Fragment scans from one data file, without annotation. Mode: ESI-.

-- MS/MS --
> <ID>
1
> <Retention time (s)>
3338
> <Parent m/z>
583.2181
m/e	I
565.2476	5
553.3215	3
536.2946	6
535.3152	19
370.2595	15
369.2852	100
358.2789	8
357.2877	53
354.2769	4
339.2427	3
195.0302	9

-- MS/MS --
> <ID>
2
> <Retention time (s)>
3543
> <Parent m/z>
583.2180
m/e	I
566.2562	6
565.1616	26
554.3173	2
553.2113	11
536.3198	32
535.3040	100
517.2435	3
505.3816	3
388.3083	6
387.2748	42
386.2632	3
385.1350	5
374.4015	2
373.2410	9
370.3613	2
369.2326	8
358.3433	3
357.2634	16
356.2778	3
343.2850	4
195.0070	5

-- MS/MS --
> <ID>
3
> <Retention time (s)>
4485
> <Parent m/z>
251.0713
m/e	I
251.0745	100
236.1707	1
235.1035	1
233.1814	8
223.1471	9
222.1689	3
209.0673	3
208.0724	7
207.1161	14
206.0522	1
205.0488	2
195.0061	1
183.1364	1
179.9541	3
179.1260	2
164.8689	1
163.1998	1
148.9952	2
133.1477	1
117.0752	1
113.1213	2
100.9568	1

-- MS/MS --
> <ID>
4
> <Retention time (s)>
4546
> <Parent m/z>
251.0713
m/e	I
251.0699	100
233.2031	6
223.2413	13
222.2102	4
209.1238	6
206.0328	1
204.9721	1
196.8905	2
180.1776	1
179.1404	1
177.0779	2
169.0676	2
167.0351	1
142.8480	1
139.9452	2
111.1035	1
104.9717	1

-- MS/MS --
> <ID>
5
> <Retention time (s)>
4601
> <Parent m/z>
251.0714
m/e	I
233.2815	30
231.0345	16
223.1635	57
221.9470	26
209.1732	42
207.1267	100
205.1844	5
202.8672	6
197.1588	6
194.2125	12
193.0953	12
191.1177	4
183.1282	12
180.0346	3
177.1357	3
173.0175	4
168.8549	3
163.8136	4
163.0951	23
149.0527	7
145.1139	4
132.9700	5
97.0653	6

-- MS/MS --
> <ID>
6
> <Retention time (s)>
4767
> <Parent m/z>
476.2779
m/e	I
280.3082	24
279.2954	100
214.1698	2

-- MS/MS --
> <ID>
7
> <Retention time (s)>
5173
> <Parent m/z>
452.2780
m/e	I
255.2841	100
195.9794	2

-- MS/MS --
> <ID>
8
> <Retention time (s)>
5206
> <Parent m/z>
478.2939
m/e	I
462.3529	3
461.5367	8
460.1409	8
459.3377	4
434.3700	6
404.2848	3
340.3273	3
325.3034	3
293.3433	5
214.0874	100
196.0934	22
164.8993	3
139.9754	5

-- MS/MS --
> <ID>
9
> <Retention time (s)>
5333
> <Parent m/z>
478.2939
m/e	I
461.5259	4
460.2545	7
459.1376	4
436.4172	4
433.4537	4
418.8914	2
321.1638	5
287.9469	3
267.0633	6
248.9589	5
214.1671	93
210.9939	2
196.0261	100
153.9969	7
139.9218	9

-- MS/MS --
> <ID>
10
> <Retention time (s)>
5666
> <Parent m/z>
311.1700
m/e	I
293.3421	40
267.2858	18
262.3071	4
247.2721	8
239.2041	3
211.0870	5
198.1339	6
197.1583	13
184.0267	23
183.0115	100
169.9661	9

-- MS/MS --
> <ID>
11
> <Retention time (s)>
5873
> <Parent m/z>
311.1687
m/e	I
293.2070	16
251.2674	2
247.2466	10
240.1917	3
239.2126	2
212.1729	2
198.0440	5
197.1064	21
184.0610	13
183.0061	100
169.9643	9

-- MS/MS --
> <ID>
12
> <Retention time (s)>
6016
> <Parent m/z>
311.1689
m/e	I
267.2531	5
254.2369	2
239.2812	5
226.1009	3
225.0607	2
212.1538	3
198.0930	10
197.0750	38
184.0477	16
183.0064	100
170.0212	7

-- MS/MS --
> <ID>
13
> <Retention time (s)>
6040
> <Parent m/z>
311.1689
m/e	I
293.3226	7
267.3316	5
247.2560	7
239.2708	3
226.0977	2
225.1371	3
211.9999	3
198.0907	5
197.0112	17
184.0783	15
183.0081	100
169.9882	4

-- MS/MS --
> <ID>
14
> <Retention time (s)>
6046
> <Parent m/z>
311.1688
m/e	I
293.1884	6
267.2815	5
239.2903	3
226.2113	3
225.2240	4
212.0892	4
211.1272	4
198.0663	7
197.0514	21
184.0878	14
183.0140	100
170.1519	5

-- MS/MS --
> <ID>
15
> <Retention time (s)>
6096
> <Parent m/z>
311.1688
m/e	I
293.2342	7
267.1087	3
253.1671	3
248.3116	3
247.2623	6
240.1154	2
239.2014	3
225.2123	2
212.0979	3
211.1874	2
198.0067	10
197.0629	17
184.0746	14
183.0068	100
170.0771	4

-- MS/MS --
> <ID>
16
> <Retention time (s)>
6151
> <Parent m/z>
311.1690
m/e	I
293.2154	4
226.0711	2
198.0583	9
197.0588	8
184.0901	10
183.0045	100
169.9762	4

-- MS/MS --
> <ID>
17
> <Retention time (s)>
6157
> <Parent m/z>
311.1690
m/e	I
247.2347	6
239.2965	4
226.1319	2
198.1400	5
197.1020	9
184.0721	11
183.0055	100
169.9756	3

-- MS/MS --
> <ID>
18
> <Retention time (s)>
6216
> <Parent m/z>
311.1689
m/e	I
247.2780	5
239.1829	3
226.0173	2
225.1639	3
198.1335	6
197.2094	7
184.0159	9
183.0049	100
170.0530	4

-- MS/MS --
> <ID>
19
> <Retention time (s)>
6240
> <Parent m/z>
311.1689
m/e	I
293.1993	2
247.3073	5
239.1787	2
226.0972	3
225.2061	3
212.0170	2
211.0533	2
198.1104	6
197.0195	8
184.0334	9
183.0075	100
169.9811	8

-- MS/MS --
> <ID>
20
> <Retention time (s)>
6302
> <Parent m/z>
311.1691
m/e	I
247.2701	3
239.1234	3
226.0732	3
212.0757	3
196.9744	4
184.0987	7
183.0067	100
170.0114	4

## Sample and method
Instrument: LTQ-FT
